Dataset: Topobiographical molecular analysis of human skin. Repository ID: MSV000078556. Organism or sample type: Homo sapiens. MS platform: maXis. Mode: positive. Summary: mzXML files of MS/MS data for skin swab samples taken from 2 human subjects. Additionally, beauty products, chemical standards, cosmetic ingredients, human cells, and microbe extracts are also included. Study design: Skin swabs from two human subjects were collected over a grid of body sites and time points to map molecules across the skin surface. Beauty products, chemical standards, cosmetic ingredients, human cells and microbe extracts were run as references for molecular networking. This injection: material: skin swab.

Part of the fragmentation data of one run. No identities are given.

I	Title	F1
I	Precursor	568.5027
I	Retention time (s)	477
#Peak m/z,intensity
133.0855,11
177.1086,6
221.1350,4
239.1477,6
265.1645,6
313.3104,12
327.2011,15
357.3412,10
463.4049,5
551.4505,100
552.4555,24

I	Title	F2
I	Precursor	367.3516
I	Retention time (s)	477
#Peak m/z,intensity
91.0563,10
111.1193,8
117.0702,8
119.0839,8
121.1023,10
131.0874,20
132.0909,9
133.0994,12
145.1013,23
147.1149,20
159.1175,24
161.1315,9
173.1315,11
219.2101,8
227.1162,8
227.1804,8
247.2402,7
255.2088,15
261.2598,9
273.2574,9
324.3267,8
365.1351,100

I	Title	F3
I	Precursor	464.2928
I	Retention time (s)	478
#Peak m/z,intensity
134.1047,4
135.1174,4
207.1387,4
285.1693,4
383.3134,100
384.3176,33
385.3348,6
421.3521,9

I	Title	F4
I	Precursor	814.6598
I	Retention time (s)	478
#Peak m/z,intensity
97.1021,36
111.1158,32
119.0835,42
123.1152,32
125.0601,34
133.0903,78
184.0697,37
262.1968,36
265.1655,34
275.2520,32
296.1886,34
318.1762,34
337.1036,34
353.2135,36
391.3123,37
439.3507,36
474.2954,34
617.4351,34
797.5932,100
798.6040,46
799.6143,49
808.7007,34

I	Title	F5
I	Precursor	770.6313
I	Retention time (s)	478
#Peak m/z,intensity
97.0669,36
110.0934,28
133.0881,37
177.1129,37
195.2061,33
212.1591,43
228.0670,28
284.7028,30
293.2227,30
313.2307,33
333.2549,31
337.1072,31
373.7567,40
384.3542,33
396.2756,46
474.3474,33
485.2448,30
737.5399,37
753.5684,100
754.5746,67
767.8825,30
769.0620,30

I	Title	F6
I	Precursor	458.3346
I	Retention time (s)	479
#Peak m/z,intensity
107.0873,6
133.0896,9
151.0939,15
152.1024,6
172.1290,8
182.0871,6
197.0438,6
255.2704,6
265.2025,7
282.2859,9
315.2254,6
319.2375,7
341.3292,7
361.2710,8
361.3312,100
362.3319,24
363.3400,13
378.3631,12
394.3268,7
455.1892,8
455.2761,12
455.3702,10

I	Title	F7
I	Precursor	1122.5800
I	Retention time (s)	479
#Peak m/z,intensity
105.0322,48
123.0472,58
177.0919,87
178.0983,40
399.1689,46
443.2725,42
447.2833,40
450.8222,42
456.2715,40
485.2512,90
487.2818,46
546.2333,52
569.2487,40
599.2832,73
600.2957,56
677.3282,42
745.3489,69
746.3394,100
799.3807,71
948.4498,44
999.4697,90
1000.5012,90

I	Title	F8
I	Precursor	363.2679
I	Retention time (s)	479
#Peak m/z,intensity
106.0398,14
121.0295,27
149.0248,100
150.0270,35
151.0963,24
154.9996,23
163.0719,48
164.0762,24
167.0313,22
175.9583,25
227.0743,20
231.2184,22
243.1035,20
247.1280,20
295.0742,24

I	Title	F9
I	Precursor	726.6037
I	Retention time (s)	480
#Peak m/z,intensity
89.0575,16
125.0957,19
133.0868,25
177.1090,25
221.1353,25
227.1298,19
265.1668,16
298.1800,17
337.0984,16
349.2462,20
365.1389,24
366.1422,27
383.3453,24
386.2320,17
441.2782,16
453.2444,16
453.3460,16
504.2224,16
688.4204,21
709.5428,100
710.5466,47
711.5444,29

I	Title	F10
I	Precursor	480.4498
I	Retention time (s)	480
#Peak m/z,intensity
133.0872,19
177.1117,9
221.1407,4
225.2602,4
239.1482,22
240.1523,6
313.3107,6
463.3980,100
464.4019,27
465.4063,7

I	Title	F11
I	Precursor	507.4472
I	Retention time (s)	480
#Peak m/z,intensity
111.1159,14
113.1327,13
117.0910,18
133.0871,93
134.0925,15
135.1036,16
141.1622,18
155.1828,17
177.1117,83
195.1191,27
221.1371,15
269.2837,23
283.1761,100
284.1791,30
313.3090,30
314.3165,15
419.3795,16
428.3439,12
463.3982,17
467.8024,17
485.8136,21
505.3551,23

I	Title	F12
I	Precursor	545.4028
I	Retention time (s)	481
#Peak m/z,intensity
128.0662,51
195.1229,47
231.1278,42
239.1459,42
266.1586,51
268.8478,51
283.2723,71
328.2629,53
337.1102,40
400.2195,42
419.3718,42
431.3219,38
449.3841,100
461.2796,42
464.2751,42
466.4000,67
493.3176,53
501.3604,42
518.3698,51
524.4532,44
542.3512,64
543.3638,38

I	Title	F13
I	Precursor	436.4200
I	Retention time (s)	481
#Peak m/z,intensity
133.0848,21
155.1804,5
177.1130,15
195.1214,41
225.2585,4
357.3320,6
419.3727,100
420.3774,14
421.3770,4

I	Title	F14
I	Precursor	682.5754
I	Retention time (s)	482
#Peak m/z,intensity
95.0889,9
123.1134,12
133.0863,22
219.1662,9
221.1330,14
239.1436,9
265.1650,11
309.1898,15
337.1021,25
339.3268,28
365.1369,16
366.1359,13
371.2397,8
397.2490,8
415.2453,12
423.2363,9
577.4739,8
639.4993,10
665.5190,100
666.5229,62
667.5331,13
668.5292,13

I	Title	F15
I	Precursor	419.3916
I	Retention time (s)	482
#Peak m/z,intensity
108.0854,7
127.1488,8
132.8804,9
133.0853,38
134.0943,9
151.0954,13
155.1763,8
173.1347,7
177.1137,40
184.8933,7
195.1229,100
196.1250,8
199.1173,8
225.2553,9
236.1084,8
269.2783,8
287.2817,7
313.3048,13
337.1000,7
337.8671,9
405.3028,8
417.3385,10

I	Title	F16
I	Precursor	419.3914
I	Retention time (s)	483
#Peak m/z,intensity
107.0707,6
125.1318,10
127.1461,8
133.0860,83
134.0896,4
151.0968,8
155.1803,9
169.1956,7
177.1119,30
183.2102,7
195.1232,100
196.1274,9
215.1727,6
223.1130,6
225.2549,13
226.2601,6
269.2850,8
313.3136,5
375.3410,8

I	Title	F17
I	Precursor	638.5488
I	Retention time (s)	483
#Peak m/z,intensity
117.0928,9
123.0803,9
133.0871,12
177.1109,26
217.1370,8
221.1380,17
257.1827,10
265.1688,10
277.2114,9
279.1556,10
283.1736,10
293.1647,9
339.3270,18
371.2198,12
383.3558,13
384.3455,9
498.3598,8
555.4525,8
584.1926,8
621.4885,100
622.4923,37
623.4940,13

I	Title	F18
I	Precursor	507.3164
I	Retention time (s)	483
#Peak m/z,intensity
95.0850,10
121.0463,6
130.0786,6
138.1337,5
141.1149,6
153.0945,6
175.0733,6
221.1514,5
239.9732,5
243.1745,6
249.1793,5
261.1515,6
357.3365,6
406.3552,6
408.3582,6
422.3654,6
427.3386,100
428.3481,37
429.3455,10
430.3458,7
451.3669,6
467.1178,6

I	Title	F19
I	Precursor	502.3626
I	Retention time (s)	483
#Peak m/z,intensity
133.0849,6
141.1137,6
177.1100,5
195.1257,9
405.3571,100
406.3607,20
407.3612,6
422.3837,10

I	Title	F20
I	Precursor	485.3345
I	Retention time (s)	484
#Peak m/z,intensity
107.0688,6
107.0832,6
116.1147,7
129.1258,6
133.0867,11
137.1331,6
156.1875,6
176.1377,8
177.1104,10
195.1230,22
196.1201,6
231.1973,13
299.2924,6
311.2563,6
404.2107,7
405.3560,100
406.3601,39
423.2076,7
451.6754,6
470.0142,7
476.2893,6
482.4225,6

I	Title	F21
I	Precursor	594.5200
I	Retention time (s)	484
#Peak m/z,intensity
122.1073,8
133.0851,28
135.0804,8
137.0563,8
177.1085,17
207.0042,8
221.1362,14
239.1534,8
239.1666,9
265.1767,8
287.1805,9
327.1978,23
339.3312,10
340.3361,9
383.3403,11
427.3404,7
500.7951,8
541.2209,8
577.4676,100
578.4714,41
579.4709,10
580.4732,8

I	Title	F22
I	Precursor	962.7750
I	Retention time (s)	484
#Peak m/z,intensity
115.1100,62
117.0903,62
173.1511,68
231.1973,54
232.1990,38
249.2045,46
260.9299,40
297.1920,40
340.2319,38
342.9289,38
347.2749,56
374.1105,52
390.3337,44
405.3178,100
444.1311,40
611.2851,46
623.3406,52
846.8111,42
891.7201,42
945.7055,64
959.5433,68
959.6245,42

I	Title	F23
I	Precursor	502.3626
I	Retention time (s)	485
#Peak m/z,intensity
195.1209,10
299.2960,5
405.3569,100
406.3608,27
422.3841,13

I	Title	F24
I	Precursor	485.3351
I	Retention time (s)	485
#Peak m/z,intensity
111.1159,7
127.1431,8
133.0896,7
141.1118,6
155.1903,9
177.1130,7
195.1233,28
214.1591,8
240.2876,7
275.0806,8
299.2942,11
300.3004,8
350.2614,10
361.3202,7
375.0456,7
405.3570,100
406.2800,8
406.3616,35
407.3565,10
429.2744,7
473.3132,7
483.3316,11

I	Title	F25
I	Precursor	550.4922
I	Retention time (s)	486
#Peak m/z,intensity
103.0806,6
111.1166,7
125.1357,8
133.0860,28
140.1224,6
177.1101,23
206.7783,6
221.1365,7
265.1627,9
280.2819,7
283.1765,24
284.1817,6
339.3239,13
383.3530,13
471.3543,7
507.3044,7
533.4401,100
534.4405,54
535.4483,12
536.9915,7
538.9810,6
547.2654,8

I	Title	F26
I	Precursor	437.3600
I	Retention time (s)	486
#Peak m/z,intensity
97.1021,54
105.0704,59
109.0632,56
111.0802,54
123.1248,59
129.0693,100
137.1331,54
142.0778,67
145.1082,77
171.1210,64
173.1327,90
183.2048,56
187.1453,67
192.0909,59
195.1228,90
213.1262,97
214.1387,97
283.1735,56
419.3383,100
419.3761,77
422.3736,59
435.2029,79

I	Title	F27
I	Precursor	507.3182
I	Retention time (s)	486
#Peak m/z,intensity
117.0915,5
239.1451,5
422.3982,4
427.3402,100
428.3390,22
429.3399,7
489.4184,12
490.4241,10
505.3509,9

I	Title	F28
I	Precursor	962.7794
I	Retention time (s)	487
#Peak m/z,intensity
117.0904,34
148.0762,31
173.1524,84
174.1586,31
192.1625,31
231.1932,100
234.1815,34
249.2153,45
279.1480,39
281.2380,37
286.9211,31
289.2314,45
292.2906,33
333.1400,33
369.1471,30
405.3172,48
422.3613,31
509.4367,31
524.3892,48
623.3306,37
922.0131,55
945.7079,45

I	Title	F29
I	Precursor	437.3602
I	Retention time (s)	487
#Peak m/z,intensity
91.0573,53
95.0908,71
97.1002,50
113.1242,53
117.0915,58
119.0835,53
129.0693,55
131.0842,58
133.0867,58
133.1028,61
135.1165,84
149.0625,58
201.1028,63
203.1804,71
210.1483,50
213.1709,50
223.1576,66
263.2022,53
266.1747,58
289.1955,53
291.2073,95
419.3781,100

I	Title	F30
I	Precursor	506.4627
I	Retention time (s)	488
#Peak m/z,intensity
133.0849,28
177.1217,12
179.1106,10
199.1087,10
210.1166,9
218.0461,10
239.1535,31
240.1545,10
321.2405,9
339.3236,14
340.2061,10
406.3582,15
407.3618,13
423.3040,9
427.3378,54
428.3458,23
481.3726,11
487.3300,9
489.4134,100
489.5534,10
490.4173,30
491.4221,13

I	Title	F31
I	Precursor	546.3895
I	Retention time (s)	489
#Peak m/z,intensity
98.1039,7
169.1113,7
178.0983,6
201.1140,6
220.0382,9
239.1514,12
253.1399,7
275.2124,7
277.9700,7
300.2950,7
309.2811,7
377.8112,7
407.3306,7
449.3840,100
450.3878,25
451.3872,8
466.4137,39
467.4102,11
511.3905,7
529.3406,7
543.4265,14
544.3669,7

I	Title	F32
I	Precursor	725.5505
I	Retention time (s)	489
#Peak m/z,intensity
102.0678,41
133.0855,100
144.0802,41
144.8281,49
161.1232,41
275.2685,45
309.2741,43
312.2999,61
333.1886,45
337.1089,76
365.1339,47
381.1020,43
420.2433,47
505.3032,57
627.3350,47
664.4416,47
686.4863,43
721.8792,49
722.3286,61
723.3383,53
723.5024,47
723.5950,43

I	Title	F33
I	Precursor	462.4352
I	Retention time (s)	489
#Peak m/z,intensity
91.0668,7
131.0851,7
133.0867,13
143.0891,7
177.1172,11
195.1232,26
198.2288,7
211.1322,8
227.1461,7
243.9441,6
283.1015,7
293.2873,7
298.2932,7
329.1639,9
423.3245,16
429.3236,7
441.3396,10
445.3876,100
446.3913,26
447.3883,13
459.3002,6
459.3889,7

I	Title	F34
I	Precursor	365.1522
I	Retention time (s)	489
#Peak m/z,intensity
97.1002,80
145.0938,76
158.9752,100
165.0867,76
212.0693,96
243.1043,96
271.2065,80
277.2148,76

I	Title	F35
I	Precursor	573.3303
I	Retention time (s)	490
#Peak m/z,intensity
142.9382,100
175.1522,42
175.9847,26
283.1918,27
286.1908,28
299.2486,27
324.8711,28
383.2486,27
414.1399,36
439.3465,30
469.3521,39
469.3894,30
470.3615,35
493.3880,27
494.4398,42
495.4424,46
509.4412,27
528.4901,28
538.0074,34
539.0178,43
539.4794,30
543.3840,27

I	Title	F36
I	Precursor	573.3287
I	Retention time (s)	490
#Peak m/z,intensity
95.0811,35
104.9929,44
113.0607,40
142.9383,73
175.0759,40
250.9116,36
293.2057,38
369.2961,40
371.2434,42
383.1319,35
396.3745,35
399.3250,42
439.1174,38
470.8508,42
491.2926,36
491.4072,36
494.4424,100
495.4417,84
528.4857,42
537.5187,40
538.4825,45
539.4933,38

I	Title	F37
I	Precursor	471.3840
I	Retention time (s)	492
#Peak m/z,intensity
95.0482,49
106.0713,51
116.9668,49
119.0857,59
135.0504,56
151.1134,51
155.0813,59
163.1129,67
184.9744,62
189.1024,64
217.9640,64
267.2621,51
285.2935,49
305.9059,51
377.3284,54
387.2498,77
406.2037,54
411.1393,51
419.3636,49
430.3295,49
455.3221,56
468.3849,100

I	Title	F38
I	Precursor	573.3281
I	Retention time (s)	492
#Peak m/z,intensity
141.0961,53
142.9401,100
158.1266,61
161.1308,55
171.0170,53
221.1485,76
222.8993,55
225.0446,58
243.2397,66
281.2447,55
328.2412,76
361.3012,50
395.3105,58
406.0194,55
427.2829,53
446.7873,50
475.3786,63
494.4449,95
495.4486,53
536.9843,66
552.5015,58
559.5237,58

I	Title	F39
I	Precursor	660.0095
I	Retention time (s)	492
#Peak m/z,intensity
89.0593,36
131.0783,34
133.0852,61
166.0922,41
177.1106,92
197.1247,36
283.1685,36
305.1604,48
369.1930,36
377.2232,34
378.2286,34
393.3641,39
427.3815,38
458.8019,36
469.7902,42
487.4750,38
531.3416,36
541.4208,36
641.4565,42
646.4411,34
650.9752,67
651.4808,100

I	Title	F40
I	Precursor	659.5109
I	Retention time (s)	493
#Peak m/z,intensity
102.0698,47
103.0726,51
105.0704,42
117.0894,40
133.0851,72
141.1292,51
146.1039,49
157.0891,42
182.1113,45
211.2046,43
221.1383,47
280.2387,43
283.2690,45
484.3766,57
573.3019,62
618.7353,42
618.9034,42
626.4742,49
641.3711,53
650.9564,100
651.4725,51
651.9746,43

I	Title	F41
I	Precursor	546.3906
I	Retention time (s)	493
#Peak m/z,intensity
95.0831,4
127.1521,5
133.0835,7
177.1101,4
239.1441,6
255.2670,4
294.2109,5
298.3346,4
300.2917,9
355.2876,5
413.3030,4
415.2495,4
434.8907,5
449.3830,100
449.4389,4
450.3910,34
451.3949,5
452.3869,5
455.3464,4
466.4092,37
467.4153,24
526.5178,5

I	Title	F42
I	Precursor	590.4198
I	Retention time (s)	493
#Peak m/z,intensity
130.1604,6
163.9978,6
221.1458,6
222.1520,7
239.1763,7
283.1744,11
311.2999,6
405.2788,8
454.3711,8
457.3340,6
493.4088,67
494.4142,33
495.4120,9
510.4378,100
511.4365,42
512.4377,8
515.3843,19
566.7944,6
569.3658,10
587.2870,6
588.5211,6
590.4167,8

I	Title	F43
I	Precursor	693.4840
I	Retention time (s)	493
#Peak m/z,intensity
91.0536,6
107.0881,8
143.0963,6
152.1171,5
189.1265,5
204.1651,6
209.0741,8
210.0830,8
227.1276,6
241.1760,5
300.2332,5
365.1366,6
398.2214,5
465.3365,7
471.3642,25
472.3651,15
505.3683,5
654.4680,5
679.5345,5
689.4645,5
690.4238,6
691.4399,100

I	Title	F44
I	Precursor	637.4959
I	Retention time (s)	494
#Peak m/z,intensity
133.0854,17
177.1146,25
265.1695,9
295.1880,11
456.2376,10
515.3931,94
516.3916,17
538.4807,14
554.4632,27
555.4656,18
556.4728,12
559.4159,100
560.4234,29
595.3503,13
596.8726,10
628.9583,18
629.4570,11
634.3093,20
634.4694,11
635.3035,47
635.4092,13
635.4534,11

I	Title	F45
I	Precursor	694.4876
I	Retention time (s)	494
#Peak m/z,intensity
97.0973,11
117.0700,12
125.0956,37
135.0412,11
145.0747,12
147.1004,11
189.1155,21
211.0961,38
227.1259,17
227.1702,11
289.9364,12
301.7162,11
309.2776,12
437.2238,17
471.3692,26
505.3411,14
559.4219,12
605.3958,12
669.4656,12
678.0166,12
691.4352,100
692.4440,64

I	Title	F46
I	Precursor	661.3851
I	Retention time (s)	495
#Peak m/z,intensity
131.0087,11
142.9388,18
151.0353,14
161.1004,10
193.0426,15
195.0589,26
207.1386,10
265.0994,16
333.3069,15
361.2748,13
431.2659,10
461.3347,13
469.3515,16
513.3705,11
538.4869,14
541.4044,100
542.4119,43
573.3085,11
581.3908,17
582.4863,13
595.4670,13
607.9312,11

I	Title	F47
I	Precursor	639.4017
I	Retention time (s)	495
#Peak m/z,intensity
115.0737,6
142.0967,5
158.0990,8
183.2128,10
188.0997,6
227.2360,5
245.9790,6
253.1335,5
261.1804,5
515.3895,41
538.4517,6
559.3353,6
559.4177,100
560.4192,33
561.4295,6
562.4125,6
585.8994,6
594.4327,10
623.4916,8
629.4698,6
636.4388,7
637.4636,10

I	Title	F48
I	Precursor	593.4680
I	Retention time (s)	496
#Peak m/z,intensity
133.0871,10
493.4067,10
510.4370,34
511.4402,28
515.3922,100
516.3950,32
517.3950,5
584.9276,23
585.4274,8
587.4106,5

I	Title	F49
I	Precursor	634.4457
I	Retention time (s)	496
#Peak m/z,intensity
153.0896,6
161.1307,8
162.9681,6
173.1136,7
194.1103,7
209.0860,6
222.1577,7
265.1716,6
358.0620,6
360.0700,6
395.3774,6
405.3224,7
537.4360,29
538.4400,16
539.4368,7
552.5193,6
554.4594,100
555.4705,46
556.4707,18
557.4869,7
559.4230,7
632.4612,8

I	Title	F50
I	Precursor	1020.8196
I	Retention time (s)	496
#Peak m/z,intensity
98.0723,44
107.9634,44
109.1005,44
115.1109,44
117.0872,51
163.1026,63
173.1498,100
212.0807,44
231.1929,42
233.1784,60
251.1288,51
285.0080,49
289.2334,67
291.2075,44
327.1721,44
373.0880,44
662.3555,42
825.3908,51
848.4313,44
957.1083,44
1003.7464,44
1018.4915,37

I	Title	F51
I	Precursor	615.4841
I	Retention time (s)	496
#Peak m/z,intensity
102.0657,30
107.0502,27
109.1005,24
133.0856,76
208.9193,24
267.1129,24
311.3157,33
337.0984,27
342.3362,23
356.2397,24
369.3570,28
524.3611,28
532.3591,29
533.3779,40
537.4329,100
538.4631,48
564.3447,29
571.3184,24
574.4210,26
596.5250,24
606.9485,24
612.4722,34

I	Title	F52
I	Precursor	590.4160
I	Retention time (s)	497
#Peak m/z,intensity
124.0814,7
133.0863,9
184.8905,7
208.1327,7
243.1514,7
265.1613,13
283.1728,9
355.7977,7
356.2848,7
398.2527,7
450.2795,8
459.2844,7
493.4077,36
494.4094,11
510.4328,100
511.4381,23
515.3829,9
575.4316,8
576.4176,9
584.9312,22
585.4285,16
585.9360,11

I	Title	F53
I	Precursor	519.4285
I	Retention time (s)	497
#Peak m/z,intensity
115.1100,9
155.0713,5
173.1542,23
174.1616,7
175.1298,7
185.1366,10
231.1971,10
233.1749,12
234.1777,9
269.7183,9
272.1950,12
289.2383,6
298.7419,12
441.3448,9
510.6220,7
510.8925,100
511.3952,61
511.8979,12
512.4020,7
513.3665,20
513.8693,25
516.3571,6

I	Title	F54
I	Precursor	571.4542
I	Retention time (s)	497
#Peak m/z,intensity
112.0904,26
124.0837,33
133.0855,40
254.2007,26
289.1582,27
295.6926,27
383.7469,43
423.3606,36
424.3802,33
492.2404,29
493.4043,61
525.3022,26
539.4927,28
540.4885,28
550.5139,37
562.9223,98
563.4130,100
563.9151,57
565.3951,70
565.8972,38
566.3901,42
569.3696,26

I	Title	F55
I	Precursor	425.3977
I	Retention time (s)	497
#Peak m/z,intensity
107.0851,32
109.1013,77
121.1007,45
123.1168,34
135.1150,34
147.1141,46
161.1313,34
163.1486,36
179.1440,32
189.1647,58
191.1823,42
205.1943,100
217.1960,48
221.1876,34
257.2249,47
271.2411,47
311.2710,42
329.2814,51
385.2864,36
407.3675,59
408.3711,34
423.3218,34

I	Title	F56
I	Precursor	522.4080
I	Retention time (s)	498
#Peak m/z,intensity
115.1118,51
117.0928,16
173.1539,66
185.1333,23
241.1994,16
243.1721,24
269.7221,18
272.1976,34
272.6982,15
280.2885,17
356.7803,16
482.3656,16
485.3587,22
510.8906,85
511.3943,100
511.8996,26
513.3702,73
513.8671,35
514.3755,19
519.4062,83
519.9110,47
520.4088,53

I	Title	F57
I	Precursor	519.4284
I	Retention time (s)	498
#Peak m/z,intensity
115.1115,24
173.1527,18
175.1327,10
177.0915,12
231.1963,24
232.2000,10
243.1668,17
251.1794,9
269.7213,12
292.2158,7
298.7366,12
301.2195,6
321.1550,6
327.7667,15
463.3612,8
504.3893,6
510.8921,100
511.3939,88
512.3972,9
513.3658,40
513.8654,57
514.3740,8

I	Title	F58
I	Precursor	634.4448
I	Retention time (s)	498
#Peak m/z,intensity
95.0850,5
133.0859,9
163.0799,4
171.1053,5
177.1074,4
238.2240,5
250.1218,5
283.2588,5
299.2940,4
327.2024,6
346.2283,5
423.2443,6
505.3524,5
537.4346,44
538.4432,9
554.4623,100
555.4631,36
556.4672,11
557.4507,4
559.4184,16
591.2925,5
594.3713,5

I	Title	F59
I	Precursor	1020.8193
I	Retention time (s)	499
#Peak m/z,intensity
114.9692,38
115.1099,81
116.1168,38
125.0957,40
173.1547,100
174.1643,53
175.1391,41
231.1961,96
274.2159,45
289.2397,64
324.2837,40
425.2960,38
440.2888,43
519.2753,53
703.3095,40
705.3884,43
804.8211,40
886.6392,41
1003.7508,70
1004.7625,66
1011.2233,51
1018.5800,41

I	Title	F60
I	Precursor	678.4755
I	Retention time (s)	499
#Peak m/z,intensity
337.0995,6
365.1384,12
366.1341,5
383.1367,4
581.4631,14
582.4588,13
583.5023,4
583.5394,4
594.3550,4
598.4903,100
599.4930,39
600.4956,9
601.4995,6
603.4459,25
672.4421,4

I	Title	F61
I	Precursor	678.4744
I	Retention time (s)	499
#Peak m/z,intensity
149.0455,4
177.0888,6
177.1116,8
226.1703,4
337.1021,6
365.1355,10
366.1364,5
369.1470,4
372.2361,4
377.1814,4
408.3983,4
581.4628,17
582.4705,12
598.4230,4
598.4899,100
599.4919,43
600.4982,11
603.4439,53
676.4742,4
678.4846,7

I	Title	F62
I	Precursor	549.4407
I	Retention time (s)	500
#Peak m/z,intensity
102.0656,16
133.0854,28
177.1184,14
227.1288,39
246.1474,25
318.7012,15
325.1972,14
384.2416,15
500.3233,14
506.3869,15
508.8589,37
509.3642,14
511.3953,22
511.8384,23
515.3817,14
519.5560,19
540.9059,100
541.3978,20
541.9011,22
543.3809,22
543.8856,25
547.3824,17

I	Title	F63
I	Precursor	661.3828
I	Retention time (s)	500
#Peak m/z,intensity
153.0920,28
212.9822,25
227.1274,33
239.0853,34
265.1000,36
313.2725,23
343.3155,31
369.2319,21
387.2389,100
388.2360,21
455.3661,35
456.3828,29
483.3658,35
484.3652,30
541.4056,72
542.4051,70
581.3960,23
582.4175,30
625.4658,61
626.4661,34
627.4825,32
643.4689,23
